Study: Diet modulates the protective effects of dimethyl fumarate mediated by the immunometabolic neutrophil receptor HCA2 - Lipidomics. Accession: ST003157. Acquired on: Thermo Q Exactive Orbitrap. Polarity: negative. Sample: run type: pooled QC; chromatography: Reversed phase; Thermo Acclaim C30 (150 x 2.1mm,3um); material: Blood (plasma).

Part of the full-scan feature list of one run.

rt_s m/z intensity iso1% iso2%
891 714.4575 4.9e4 - -
891 842.6291 4.7e4 - -
894 857.5903 2.3e5 - -
894 667.5162 2.2e5 21 -
894 1401.5763 2.2e5 70 26
894 857.6082 1.7e5 - -
894 957.6010 1.5e5 53 -
894 1093.5783 1.4e5 45 -
894 1885.2693 1.1e5 - -
894 1085.6073 8.9e4 67 -
894 1411.5329 8.5e4 - -
894 857.7866 8.2e4 - -
894 936.6312 7.9e4 - -
894 1103.5334 6.9e4 - -
894 1524.9132 6.8e4 - -
894 1222.5884 6.6e4 - -
894 1425.5464 6.4e4 - -
894 1479.5200 6.1e4 70 -
894 1350.5750 6.1e4 73 -
894 1286.5138 6.0e4 - -
894 1323.5587 5.7e4 - -
894 438.0982 5.4e4 - -
894 1259.5796 5.3e4 - -
894 1325.5604 5.2e4 - -
894 393.1005 4.9e4 - -
894 1418.5611 4.8e4 - -
894 1357.5583 4.8e4 - -
894 803.5666 4.3e4 - -
894 1197.5428 4.3e4 - -
894 1156.6706 4.3e4 - -
894 1283.5919 4.2e4 - -
894 1009.6272 4.1e4 - -
894 1327.5674 4.0e4 - -
894 828.5787 3.2e4 - -
895 871.6930 3.6e5 76 16
895 939.6794 3.4e5 59 12
895 1333.5870 3.2e5 74 24
895 1618.8782 2.9e5 96 60
895 1051.6099 2.6e5 63 34
895 361.1633 2.6e5 25 -
895 1942.2981 2.5e5 140 87
895 915.6352 2.4e5 58 60
895 874.6670 2.4e5 67 -
895 1007.6655 2.2e5 46 -
895 983.6222 2.2e5 56 51
895 2010.2872 1.9e5 107 71
895 1075.6554 1.9e5 77 22
895 2295.5677 1.7e5 122 -
895 1078.6253 1.7e5 45 -
895 1686.8656 1.7e5 72 42
895 1211.6297 1.6e5 51 -
895 1143.6409 1.5e5 57 -
895 1170.7906 1.5e5 85 -
895 1010.6398 1.4e5 57 -
895 1415.5908 1.4e5 - -
895 1238.7786 1.4e5 - -
895 2364.5629 1.4e5 - -
895 293.1757 1.3e5 29 -
895 1279.6162 1.3e5 61 -
895 2078.2800 1.3e5 156 83
895 901.7035 1.2e5 78 -
895 2146.2598 1.2e5 163 69
895 1187.5853 1.2e5 72 -
895 1161.5631 1.2e5 67 -
895 942.6541 1.1e5 68 -
895 1347.6025 1.1e5 81 -
895 2089.2303 9.8e4 - -
895 1470.5669 9.8e4 39 -
895 1123.6090 9.4e4 60 -
895 1255.5709 8.8e4 82 -
895 987.6333 8.0e4 - -
895 1340.2576 7.4e4 - -
895 1002.6079 7.4e4 - -
895 1204.7866 7.2e4 - -
895 2214.2400 7.1e4 112 -
895 1273.2744 7.0e4 - -
895 2020.2389 6.9e4 142 -
895 1374.2507 6.6e4 105 -
895 1230.5533 6.5e4 77 -
895 969.6890 6.3e4 - -
895 872.6409 6.2e4 - -
895 650.6102 6.2e4 - -
895 1105.6644 6.2e4 - -
895 1817.2891 6.1e4 - -
895 1037.6781 6.0e4 62 -
895 1191.5964 6.0e4 - -
895 1077.6093 5.7e4 - -
895 1105.8547 5.7e4 - -
895 1070.5930 5.3e4 - -
895 1551.5639 5.1e4 - -
895 1484.5834 5.1e4 - -
895 798.5988 5.1e4 - -
895 1459.5338 5.0e4 - -
895 1138.5830 4.8e4 - -
895 1292.6467 4.6e4 - -
895 1173.6498 4.4e4 - -
895 799.6042 4.3e4 - -
898 1139.5810 3.8e5 65 32
898 1071.5935 3.7e5 62 34
898 1207.5692 2.4e5 63 36
898 1017.6219 2.0e5 48 25
898 1025.5876 2.0e5 69 21
898 1275.5520 1.6e5 82 38
898 840.6580 1.6e5 46 -
898 857.7456 1.4e5 - -
898 1119.5970 1.4e5 60 60
898 1343.5430 1.3e5 60 39
898 1146.6142 1.1e5 82 -
898 845.6560 1.1e5 - -
898 1272.7736 9.8e4 - -
898 1537.5523 9.7e4 - -
898 1153.5977 8.9e4 65 -
898 1055.6219 8.6e4 - -
898 1953.2549 8.2e4 71 -
898 658.3945 7.3e4 - -
898 1306.2642 6.2e4 165 -
898 1239.5068 6.1e4 - -
898 687.4283 5.7e4 - -
898 1754.8546 5.4e4 - -
898 1375.4805 4.7e4 - -
898 1171.5200 4.7e4 - -
898 1307.4939 4.2e4 108 -
898 696.6152 4.2e4 - -
898 1175.5767 3.7e4 - -
898 1206.5693 3.6e4 - -
898 1309.6270 3.0e4 - -
898 497.1684 2.9e4 - -
900 730.5766 2.7e5 43 -
900 527.4473 1.9e5 43 -
900 664.5898 1.6e5 44 -
900 806.6099 1.1e5 62 -
900 1466.9106 8.2e4 118 -
900 1221.5817 7.5e4 - -
900 1282.5881 7.4e4 - -
900 920.6764 7.3e4 49 -
900 1289.5717 6.7e4 - -
900 1412.5367 6.6e4 - -
900 1285.5092 5.3e4 - -
900 1353.4987 5.2e4 - -
900 1434.5191 4.1e4 - -
900 481.4632 3.4e4 - -
903 618.5837 8.6e4 - -
903 1483.5862 6.7e4 - -
903 1189.5854 6.2e4 - -
903 1391.5450 4.4e4 - -
903 798.5670 3.2e4 - -
904 1469.5642 1.3e5 - -
904 840.6135 9.8e4 48 -
904 1538.5547 6.5e4 - -
904 804.5766 6.2e4 - -
904 1605.5386 5.9e4 81 -
904 670.6001 4.1e4 - -
904 1174.5593 3.7e4 - -
904 1133.5953 3.3e4 - -
904 866.6261 3.0e4 - -
907 928.6285 1.6e5 48 -
907 638.5739 1.4e5 56 -
907 886.6563 8.0e4 - -
907 592.5686 7.8e4 50 -
907 970.5996 7.6e4 51 -
907 996.6158 7.4e4 - -
907 655.5643 6.0e4 - -
907 624.5944 3.4e4 - -
908 902.6120 1.1e5 61 -
908 1279.8276 9.4e4 100 -
908 686.4256 8.6e4 - -
908 774.6030 8.2e4 60 -
908 800.6194 6.5e4 - -
908 1644.3347 4.6e4 149 -
908 486.8501 4.4e4 - -
908 1780.3087 4.3e4 100 -
908 1848.2967 4.2e4 102 -
908 1712.3238 3.3e4 - -
908 769.6242 3.1e4 - -
910 754.5769 2.1e5 51 -
910 977.5910 1.4e5 - -
910 864.6138 1.1e5 57 -
910 1045.5783 1.0e5 57 -
910 863.6878 6.7e4 50 -
910 1229.5550 5.8e4 - -
910 1038.5872 5.0e4 - -
910 831.7441 4.8e4 - -
910 979.5947 4.5e4 - -
910 822.5657 4.4e4 - -
910 831.5803 3.5e4 - -
910 1095.5837 3.2e4 - -
910 300.0056 2.7e4 - -
912 1103.6117 3.7e5 57 19
912 1171.5983 2.9e5 58 19
912 1239.5848 2.2e5 56 19
912 848.5812 2.0e5 48 -
912 830.6747 1.9e5 - -
912 1307.5723 1.5e5 56 31
912 876.6817 1.3e5 50 -
912 1375.5594 1.2e5 50 20
912 916.5686 9.7e4 58 -
912 821.6331 8.1e4 42 43
912 1181.5539 8.1e4 61 -
912 984.5554 7.7e4 - -
912 1052.5435 7.1e4 - -
